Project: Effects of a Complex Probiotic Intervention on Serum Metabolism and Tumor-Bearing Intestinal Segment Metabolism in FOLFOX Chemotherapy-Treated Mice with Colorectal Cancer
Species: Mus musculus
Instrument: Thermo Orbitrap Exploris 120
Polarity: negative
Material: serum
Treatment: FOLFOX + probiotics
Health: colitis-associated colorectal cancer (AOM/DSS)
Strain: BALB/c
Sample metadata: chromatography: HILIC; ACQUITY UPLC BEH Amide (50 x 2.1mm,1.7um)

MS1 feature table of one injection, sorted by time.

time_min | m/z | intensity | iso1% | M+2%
0.88 | 407.980 | 1.3e5 | - | -
0.88 | 301.092 | 1.2e5 | - | -
0.88 | 251.077 | 1.2e5 | - | -
0.88 | 294.929 | 1.2e5 | - | -
0.88 | 208.028 | 1.2e5 | - | -
0.88 | 392.005 | 9.4e4 | - | -
0.89 | 179.988 | 5.0e5 | - | -
0.89 | 162.982 | 1.6e5 | - | -
0.89 | 112.051 | 1.2e5 | - | -
0.89 | 900.686 | 1.0e5 | - | -
0.89 | 296.984 | 9.3e4 | - | -
0.89 | 283.012 | 8.8e4 | - | -
0.89 | 296.926 | 8.7e4 | - | -
0.90 | 502.028 | 7.8e5 | 16 | -
0.90 | 99.008 | 7.2e5 | - | -
0.90 | 323.002 | 7.1e5 | - | -
0.90 | 617.271 | 6.8e5 | 35 | -
0.90 | 543.022 | 5.7e5 | 22 | -
0.90 | 210.043 | 3.1e5 | - | -
0.90 | 225.026 | 2.1e5 | - | -
0.90 | 383.014 | 1.8e5 | - | -
0.90 | 369.067 | 1.7e5 | - | -
0.90 | 254.989 | 1.6e5 | - | -
0.90 | 233.154 | 1.5e5 | - | -
0.90 | 641.088 | 1.4e5 | - | -
0.90 | 521.032 | 1.4e5 | - | -
0.90 | 1190.583 | 1.3e5 | - | -
0.90 | 411.009 | 1.3e5 | - | -
0.90 | 391.284 | 1.2e5 | - | -
0.90 | 1066.600 | 1.2e5 | 102 | -
0.90 | 389.031 | 1.1e5 | - | -
0.90 | 1064.587 | 1.1e5 | - | -
0.90 | 283.255 | 1.0e5 | - | -
0.90 | 155.061 | 7.0e4 | - | -
0.91 | 1002.589 | 1.6e6 | 54 | 23
0.91 | 1006.620 | 9.0e5 | 52 | -
0.91 | 978.590 | 8.6e5 | 60 | -
0.91 | 533.976 | 5.1e5 | - | -
0.91 | 527.048 | 5.1e5 | 20 | -
0.91 | 899.596 | 4.9e5 | 55 | -
0.91 | 121.999 | 4.7e5 | - | -
0.91 | 873.066 | 4.6e5 | 37 | -
0.91 | 889.039 | 3.8e5 | - | -
0.91 | 930.590 | 3.7e5 | 43 | -
0.91 | 335.077 | 3.0e5 | - | -
0.91 | 1174.609 | 2.7e5 | 64 | 58
0.91 | 738.022 | 2.7e5 | - | -
0.91 | 602.979 | 2.6e5 | - | -
0.91 | 857.091 | 2.6e5 | - | -
0.91 | 285.963 | 2.3e5 | - | -
0.91 | 1007.689 | 1.7e5 | - | -
0.91 | 727.290 | 1.5e5 | - | -
0.91 | 106.066 | 1.3e5 | - | -
0.91 | 456.990 | 1.2e5 | - | -
0.91 | 287.961 | 1.1e5 | - | -
0.92 | 307.083 | 1.2e6 | 18 | -
0.92 | 518.002 | 1.2e6 | 19 | 11
0.92 | 669.019 | 1.1e6 | 26 | 20
0.92 | 297.982 | 6.5e5 | - | -
0.92 | 349.057 | 5.4e5 | - | -
0.92 | 139.001 | 4.5e5 | - | -
0.92 | 306.087 | 3.5e5 | - | -
0.92 | 296.956 | 2.7e5 | - | -
0.92 | 1003.658 | 2.7e5 | - | -
0.92 | 1009.704 | 2.3e5 | 82 | -
0.92 | 127.014 | 2.3e5 | - | -
0.92 | 631.056 | 2.3e5 | - | -
0.92 | 171.052 | 1.9e5 | - | -
0.92 | 537.095 | 1.8e5 | - | -
0.92 | 561.254 | 1.5e5 | - | -
0.92 | 1039.567 | 1.2e5 | 84 | -
0.92 | 167.020 | 1.1e5 | - | -
0.92 | 350.088 | 1.1e5 | - | -
0.92 | 407.006 | 1.0e5 | - | -
0.92 | 118.992 | 1.0e5 | - | -
0.92 | 722.048 | 9.9e4 | - | -
0.92 | 490.983 | 9.7e4 | - | -
0.92 | 82.954 | 9.6e4 | - | -
0.94 | 282.008 | 1.9e6 | - | -
0.94 | 1030.620 | 6.9e5 | 59 | 25
0.94 | 901.542 | 4.3e5 | - | -
0.94 | 558.996 | 2.6e5 | - | -
0.94 | 753.996 | 2.3e5 | - | -
0.94 | 362.076 | 2.2e5 | - | -
0.94 | 618.953 | 1.9e5 | - | -
0.94 | 499.053 | 1.8e5 | - | -
0.94 | 128.046 | 1.7e5 | - | -
0.94 | 683.098 | 1.6e5 | - | -
0.94 | 411.039 | 1.4e5 | - | -
0.94 | 390.954 | 1.3e5 | - | -
0.94 | 554.314 | 1.3e5 | - | -
0.94 | 437.073 | 1.1e5 | - | -
0.94 | 153.016 | 1.1e5 | - | -
0.94 | 140.010 | 8.8e4 | - | -
0.94 | 427.013 | 8.8e4 | - | -
0.95 | 279.034 | 8.7e5 | - | -
0.95 | 149.027 | 1.8e5 | - | -
0.95 | 281.088 | 1.8e5 | - | -
0.95 | 515.027 | 1.7e5 | - | -
0.95 | 253.018 | 1.5e5 | - | -
0.95 | 382.113 | 1.5e5 | - | -
0.95 | 440.060 | 1.5e5 | - | -
0.95 | 85.066 | 1.2e5 | - | -
0.95 | 126.019 | 1.2e5 | - | -
0.95 | 535.974 | 1.2e5 | - | -
0.95 | 890.589 | 1.1e5 | - | -
0.96 | 577.373 | 3.5e5 | 36 | -
0.96 | 424.086 | 2.9e5 | - | -
0.96 | 1004.661 | 2.1e5 | 91 | -
0.96 | 138.019 | 1.9e5 | - | -
0.96 | 355.019 | 1.9e5 | - | -
0.96 | 196.957 | 1.5e5 | - | -
0.96 | 323.088 | 1.3e5 | - | -
0.96 | 901.601 | 1.2e5 | - | -
0.96 | 597.303 | 1.0e5 | - | -
0.96 | 207.050 | 9.9e4 | - | -
0.96 | 202.960 | 8.8e4 | - | -
0.96 | 165.019 | 8.3e4 | - | -
0.96 | 186.055 | 8.2e4 | - | -
0.97 | 183.015 | 4.0e5 | - | -
0.97 | 137.986 | 3.8e5 | - | -
0.97 | 186.987 | 3.5e5 | - | -
0.97 | 601.409 | 2.2e5 | - | -
0.97 | 290.087 | 1.9e5 | - | -
0.97 | 206.048 | 1.8e5 | - | -
0.97 | 106.041 | 1.6e5 | - | -
0.97 | 290.142 | 1.5e5 | - | -
0.97 | 389.289 | 1.5e5 | - | -
0.97 | 382.959 | 1.3e5 | - | -
0.97 | 353.049 | 1.1e5 | - | -
0.97 | 295.007 | 1.1e5 | - | -
0.98 | 337.075 | 3.5e5 | - | -
0.98 | 262.092 | 1.7e5 | - | -
0.98 | 238.048 | 1.5e5 | - | -
0.98 | 483.911 | 1.1e5 | - | -
0.98 | 153.963 | 7.6e4 | - | -
0.99 | 202.071 | 1.2e6 | 8 | -
0.99 | 265.066 | 2.3e5 | - | -
0.99 | 1001.642 | 1.3e5 | - | -
0.99 | 308.097 | 9.5e4 | - | -
0.99 | 174.992 | 8.7e4 | - | -
1.00 | 363.217 | 5.2e5 | 26 | -
1.00 | 235.973 | 3.4e5 | - | -
1.00 | 205.159 | 3.3e5 | - | -
1.00 | 227.053 | 2.0e5 | - | -
1.00 | 366.985 | 1.2e5 | - | -
1.00 | 218.006 | 1.2e5 | - | -
1.00 | 128.035 | 1.1e5 | - | -
1.00 | 112.040 | 1.1e5 | - | -
1.00 | 82.954 | 1.0e5 | - | -
1.00 | 445.206 | 9.9e4 | - | -
1.00 | 593.271 | 9.1e4 | - | -
1.00 | 785.473 | 8.5e4 | - | -
1.00 | 465.302 | 8.3e4 | - | -
1.00 | 361.235 | 7.9e4 | - | -
1.00 | 514.323 | 7.0e4 | - | -
1.01 | 99.008 | 6.5e5 | - | -
1.01 | 125.024 | 4.9e5 | - | -
1.01 | 117.059 | 2.1e5 | - | -
1.01 | 145.050 | 1.7e5 | - | -
1.01 | 480.308 | 1.7e5 | - | -
1.01 | 116.071 | 1.1e5 | - | -
1.01 | 942.583 | 1.1e5 | - | -
1.01 | 873.699 | 1.0e5 | - | -
1.01 | 331.190 | 9.4e4 | - | -
1.01 | 765.508 | 8.4e4 | - | -
1.02 | 313.237 | 2.7e5 | - | -
1.02 | 286.068 | 1.4e5 | - | -
1.02 | 179.037 | 9.8e4 | - | -
1.02 | 232.924 | 9.4e4 | - | -
1.02 | 198.113 | 8.9e4 | - | -
1.02 | 205.035 | 7.6e4 | - | -
1.04 | 201.025 | 3.5e5 | - | -
1.04 | 168.033 | 3.4e5 | - | -
1.04 | 199.058 | 3.2e5 | - | -
1.04 | 898.582 | 1.7e5 | - | -
1.04 | 926.610 | 1.7e5 | 78 | -
1.04 | 914.549 | 1.6e5 | - | -
1.04 | 478.292 | 1.6e5 | - | -
1.04 | 789.612 | 1.4e5 | - | -
1.04 | 363.250 | 8.8e4 | - | -
1.04 | 202.032 | 8.0e4 | - | -
1.04 | 903.553 | 6.5e4 | - | -
1.05 | 295.102 | 3.4e5 | - | -
1.05 | 242.069 | 2.1e5 | - | -
1.05 | 253.071 | 1.9e5 | - | -
1.05 | 147.066 | 1.4e5 | - | -
1.05 | 223.019 | 1.2e5 | - | -
1.05 | 228.159 | 1.1e5 | - | -
1.05 | 870.676 | 1.0e5 | - | -
1.05 | 112.999 | 9.5e4 | - | -
1.06 | 146.965 | 1.1e6 | - | -
1.06 | 137.035 | 3.0e5 | - | -
1.06 | 354.118 | 2.0e5 | - | -
1.06 | 143.991 | 1.7e5 | - | -
1.06 | 895.645 | 1.2e5 | 74 | -
1.06 | 116.035 | 9.0e4 | - | -
1.06 | 963.624 | 8.1e4 | - | -
1.06 | 178.043 | 7.6e4 | - | -
1.06 | 843.657 | 7.3e4 | - | -
1.06 | 165.040 | 6.1e4 | - | -
1.07 | 217.002 | 1.6e6 | - | -
1.07 | 267.107 | 1.5e6 | 12 | -
1.07 | 156.990 | 1.3e6 | - | -
1.07 | 871.688 | 5.1e5 | 55 | -
1.07 | 159.029 | 3.2e5 | - | -
1.07 | 229.144 | 2.4e5 | - | -
1.07 | 327.092 | 1.9e5 | - | -
1.07 | 191.001 | 1.8e5 | - | -
1.07 | 162.939 | 1.6e5 | - | -
1.07 | 513.269 | 1.3e5 | - | -
1.07 | 158.988 | 9.9e4 | - | -
1.07 | 323.170 | 9.9e4 | - | -
1.07 | 947.643 | 9.6e4 | - | -
1.07 | 114.019 | 9.1e4 | - | -
1.07 | 602.412 | 8.8e4 | - | -
1.08 | 863.626 | 1.1e6 | 53 | -
1.08 | 405.284 | 6.2e5 | 25 | -
1.08 | 212.040 | 5.4e5 | - | -
1.08 | 431.300 | 4.4e5 | 27 | -
1.08 | 511.253 | 4.4e5 | 31 | -
1.08 | 429.284 | 3.2e5 | 24 | -
1.08 | 433.316 | 3.0e5 | - | -
1.08 | 239.076 | 2.8e5 | - | -
1.08 | 177.022 | 1.9e5 | - | -
1.08 | 251.058 | 1.7e5 | - | -
1.08 | 476.277 | 1.6e5 | - | -
1.08 | 337.235 | 1.6e5 | - | -
1.08 | 286.989 | 1.2e5 | - | -
1.08 | 139.026 | 1.1e5 | - | -
1.08 | 114.934 | 6.4e4 | - | -
1.09 | 101.024 | 1.7e6 | 5 | -
1.09 | 867.656 | 1.6e6 | 42 | 24
1.09 | 119.034 | 6.7e5 | - | -
1.09 | 835.593 | 4.6e5 | 55 | -
1.09 | 891.660 | 4.1e5 | 52 | -
1.09 | 90.027 | 3.7e5 | - | -
1.09 | 135.066 | 2.7e5 | - | -
1.09 | 163.061 | 1.9e5 | - | -
1.09 | 144.967 | 1.3e5 | - | -
1.09 | 297.152 | 1.3e5 | - | -
1.09 | 223.081 | 1.3e5 | - | -
1.09 | 861.610 | 8.1e4 | - | -
1.10 | 236.092 | 7.7e5 | 15 | -
1.10 | 111.019 | 7.6e5 | - | -
1.10 | 325.064 | 6.6e5 | - | -
1.10 | 331.077 | 5.2e5 | - | -
1.10 | 116.972 | 3.9e5 | - | -
1.10 | 452.277 | 2.0e5 | 43 | -
1.10 | 154.036 | 1.9e5 | - | -
1.10 | 341.038 | 1.7e5 | - | -
1.10 | 149.053 | 1.6e5 | - | -
1.10 | 894.625 | 1.6e5 | - | -
1.10 | 132.946 | 1.4e5 | - | -
1.10 | 790.537 | 1.1e5 | - | -
1.10 | 254.989 | 9.9e4 | - | -
1.10 | 531.316 | 9.9e4 | - | -
1.10 | 359.185 | 7.6e4 | - | -
1.10 | 929.522 | 7.1e4 | - | -
1.11 | 303.082 | 9.8e5 | - | -
1.11 | 119.946 | 8.9e5 | - | -
1.11 | 424.196 | 6.9e5 | 24 | -
1.11 | 870.624 | 5.5e5 | 48 | 26
1.11 | 369.227 | 3.9e5 | - | -
1.11 | 487.130 | 3.6e5 | - | -
1.11 | 301.020 | 3.2e5 | - | -
1.11 | 123.902 | 2.3e5 | - | -
1.11 | 367.044 | 1.8e5 | - | -
1.11 | 192.958 | 1.6e5 | - | -
1.11 | 183.006 | 1.6e5 | - | -
1.11 | 316.993 | 1.4e5 | - | -
1.11 | 118.969 | 1.3e5 | - | -
1.11 | 209.948 | 1.1e5 | - | -
1.11 | 764.555 | 1.0e5 | - | -
1.11 | 905.524 | 8.8e4 | - | -
1.11 | 130.014 | 8.7e4 | - | -
1.11 | 137.918 | 7.8e4 | - | -
1.11 | 261.054 | 7.1e4 | - | -
1.13 | 226.011 | 1.3e6 | 8 | 29
1.13 | 228.027 | 1.0e6 | - | -
1.13 | 605.270 | 6.1e5 | - | -
1.13 | 395.099 | 5.8e5 | 13 | -
1.13 | 199.037 | 5.4e5 | - | -
1.13 | 200.056 | 5.1e5 | - | -
1.13 | 230.024 | 3.8e5 | - | -
1.13 | 331.053 | 3.2e5 | - | -
1.13 | 121.944 | 3.0e5 | - | -
1.13 | 135.920 | 2.9e5 | - | -
1.13 | 160.024 | 1.5e5 | - | -
1.13 | 399.174 | 1.4e5 | - | -
1.13 | 171.888 | 1.4e5 | - | -
1.13 | 394.102 | 1.4e5 | - | -
1.13 | 150.886 | 1.3e5 | - | -
1.13 | 125.899 | 1.1e5 | - | -
1.13 | 265.147 | 8.9e4 | - | -
1.13 | 751.546 | 8.3e4 | - | -
1.13 | 928.583 | 8.2e4 | - | -
1.14 | 311.222 | 7.7e5 | - | -
1.14 | 577.300 | 7.7e5 | 31 | -
1.14 | 397.177 | 4.9e5 | - | -
1.14 | 369.059 | 4.1e5 | - | -
1.14 | 899.552 | 4.1e5 | 38 | -
1.14 | 222.025 | 3.5e5 | - | -
1.14 | 903.569 | 2.7e5 | 33 | -
1.14 | 894.493 | 2.6e5 | 53 | 63
1.14 | 110.024 | 2.4e5 | - | -
1.14 | 878.518 | 2.4e5 | 57 | 84
1.14 | 898.489 | 2.2e5 | - | -
1.14 | 768.529 | 1.9e5 | 59 | -
1.14 | 201.034 | 1.8e5 | - | -
1.14 | 898.543 | 1.7e5 | - | -
1.14 | 508.339 | 1.7e5 | - | -
1.14 | 902.570 | 1.7e5 | - | -
1.14 | 166.860 | 1.6e5 | - | -
1.14 | 897.541 | 1.6e5 | - | -
1.14 | 854.499 | 1.5e5 | - | -
1.14 | 152.883 | 1.4e5 | - | -
1.14 | 168.857 | 1.3e5 | - | -
1.14 | 529.300 | 1.2e5 | - | -
1.14 | 214.996 | 1.2e5 | - | -
1.14 | 900.487 | 1.2e5 | - | -
1.14 | 161.009 | 1.2e5 | - | -
1.14 | 405.204 | 1.2e5 | - | -
1.14 | 345.154 | 1.1e5 | - | -
1.14 | 499.245 | 1.0e5 | - | -
1.14 | 152.035 | 9.8e4 | - | -
1.14 | 182.949 | 9.2e4 | - | -
1.14 | 603.353 | 9.1e4 | - | -
1.14 | 791.605 | 8.8e4 | - | -
1.14 | 766.571 | 6.9e4 | - | -
1.15 | 794.541 | 2.0e6 | 45 | 40
1.15 | 844.559 | 1.2e6 | 53 | 55
1.15 | 811.550 | 1.1e6 | 46 | 45
1.15 | 816.529 | 1.1e6 | 46 | 53
1.15 | 868.560 | 9.8e5 | 48 | 46
1.15 | 867.611 | 6.9e5 | - | -
1.15 | 297.073 | 3.3e5 | - | -
1.15 | 917.540 | 3.3e5 | 40 | 71
1.15 | 163.840 | 3.2e5 | - | -
1.15 | 850.486 | 3.2e5 | 43 | 71
1.15 | 739.535 | 3.0e5 | - | -
1.15 | 915.526 | 2.9e5 | 44 | -
1.15 | 552.308 | 2.6e5 | - | -
1.15 | 112.896 | 2.6e5 | - | -
1.15 | 866.462 | 2.4e5 | 43 | 87
1.15 | 144.869 | 2.2e5 | - | -
1.15 | 815.583 | 2.1e5 | - | -
1.15 | 281.015 | 1.5e5 | - | -
1.15 | 93.735 | 1.3e5 | - | -
1.15 | 88.059 | 1.3e5 | - | -
1.15 | 913.513 | 1.3e5 | - | -
1.15 | 914.462 | 1.1e5 | - | -
1.15 | 806.544 | 9.3e4 | - | -
1.15 | 93.623 | 7.1e4 | - | -
1.16 | 110.898 | 1.6e6 | - | -
1.16 | 307.083 | 1.0e6 | - | -
1.16 | 96.922 | 4.4e5 | - | -
1.16 | 254.067 | 2.9e5 | - | -
1.16 | 306.086 | 2.5e5 | - | -
1.16 | 135.894 | 2.0e5 | - | -
1.16 | 146.866 | 1.8e5 | - | -
1.16 | 347.083 | 1.8e5 | - | -
1.16 | 164.839 | 1.8e5 | - | -
1.16 | 166.835 | 1.0e5 | - | -
1.16 | 763.550 | 8.7e4 | - | -
1.17 | 253.018 | 5.7e5 | - | -
1.17 | 210.982 | 2.4e5 | - | -
1.17 | 252.022 | 1.1e5 | - | -
1.18 | 97.965 | 1.5e5 | - | -
1.20 | 498.989 | 3.3e5 | - | -
1.20 | 697.327 | 2.5e5 | - | -
1.20 | 766.001 | 1.5e5 | - | -
1.20 | 356.981 | 1.5e5 | - | -
1.20 | 952.018 | 1.1e5 | 112 | -
1.21 | 308.072 | 8.0e5 | - | -
1.21 | 193.978 | 4.6e5 | - | -
1.21 | 197.972 | 3.4e5 | - | -
1.21 | 497.657 | 2.0e5 | - | -
1.21 | 515.991 | 1.7e5 | - | -
1.21 | 692.001 | 1.7e5 | - | -
1.21 | 409.984 | 1.6e5 | - | -
1.21 | 660.661 | 1.5e5 | - | -
1.21 | 553.323 | 1.5e5 | - | -
1.21 | 981.672 | 1.4e5 | - | -
1.21 | 1054.339 | 1.4e5 | - | -
1.21 | 983.002 | 1.4e5 | - | -
1.21 | 220.970 | 1.3e5 | - | -
1.21 | 1062.025 | 1.1e5 | - | -
1.23 | 245.077 | 1.1e6 | 11 | -
1.23 | 836.673 | 6.7e5 | 28 | 101
1.23 | 195.975 | 6.6e5 | - | -
1.23 | 840.000 | 5.8e5 | - | -
1.23 | 835.340 | 3.8e5 | 41 | -
1.23 | 783.003 | 3.8e5 | - | -
1.23 | 693.999 | 3.8e5 | - | -
1.23 | 784.334 | 3.4e5 | - | -
1.23 | 802.002 | 2.5e5 | - | -
1.23 | 1048.018 | 2.5e5 | 57 | -
1.23 | 692.667 | 2.5e5 | - | -
1.23 | 785.666 | 2.3e5 | - | -
